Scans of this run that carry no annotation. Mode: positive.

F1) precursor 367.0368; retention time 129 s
vs over 50% | 349.0252 367.0363
s 15 to 50% | 365.0198
m 4 to 15% | 280.0031 289.0594 303.0384 321.0294
w up to 4% | 81.1022 263.0410 277.0234 279.0373 280.0449 282.0194 303.0156 313.9718 323.0455 339.0213

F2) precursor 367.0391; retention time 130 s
vs over 50% | 349.0251 365.0202 367.0370
s 15 to 50% | 277.9871 279.0380
m 4 to 15% | 303.0197 321.0078 321.0349 339.0232 347.0102
w up to 4% | 86.9707 94.0653 238.0101 245.0355 261.0272 263.0450 277.0584 280.0055 282.0205 289.0591 303.0435 317.3015 323.0465 365.0646

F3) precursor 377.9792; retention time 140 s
vs over 50% | 289.0088
s 15 to 50% | 307.0197 333.9888
m 4 to 15% | 320.9983

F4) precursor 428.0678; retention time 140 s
vs over 50% | 367.0360
s 15 to 50% | 349.0254 369.0316
w up to 4% | 289.0582 303.0373 321.0266

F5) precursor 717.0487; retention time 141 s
vs over 50% | 349.0250 367.0356
m 4 to 15% | 321.0305 717.0437
w up to 4% | 189.8903 262.0678 282.3293 305.0291 635.1068

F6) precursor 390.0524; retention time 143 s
vs over 50% | 367.0357
s 15 to 50% | 349.0251
m 4 to 15% | 263.0423 289.0582
w up to 4% | 238.0102 277.0219 279.0371 280.0040 281.0519 316.0452 321.0258 323.0470

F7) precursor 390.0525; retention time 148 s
vs over 50% | 367.0360
s 15 to 50% | 349.0253
m 4 to 15% | 263.0426 289.0578 321.0267
w up to 4% | 277.0217 279.0366 280.0044 281.0534 316.0460 323.0463

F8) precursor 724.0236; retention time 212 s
vs over 50% | 400.9686
s 15 to 50% | 433.9484
m 4 to 15% | 168.0088
w up to 4% | 90.5509 105.5925 126.2948 184.5658 185.6802

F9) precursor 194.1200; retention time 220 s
vs over 50% | 135.0438 194.1173
m 4 to 15% | 107.0488
w up to 4% | 120.0442 166.0320

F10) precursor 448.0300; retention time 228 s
vs over 50% | 76.0217 448.0281
s 15 to 50% | 120.0443 178.0319 195.0584 253.9769
m 4 to 15% | 181.1012 182.1046 227.0137 316.2380
w up to 4% | 92.0494 134.0270 144.8789 191.0363 207.1142 208.1163 271.0020 278.9845 321.0658

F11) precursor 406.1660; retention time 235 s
vs over 50% | 406.1650
s 15 to 50% | 305.1161 344.1662 368.1228 370.1206
m 4 to 15% | 250.9953 253.0063
w up to 4% | 79.9354 92.1138 252.0016 298.0607

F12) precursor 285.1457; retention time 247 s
vs over 50% | 267.0072 267.1352 285.1456
m 4 to 15% | 95.0852 267.1588
w up to 4% | 127.1117 155.0699 239.2007 258.8203

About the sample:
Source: Pseudomonas
Instrument: Q Exactive
This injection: fraction: 9
Title: Fractions Pseudomonas
Keywords: Bioactivity guided fractionation
Repository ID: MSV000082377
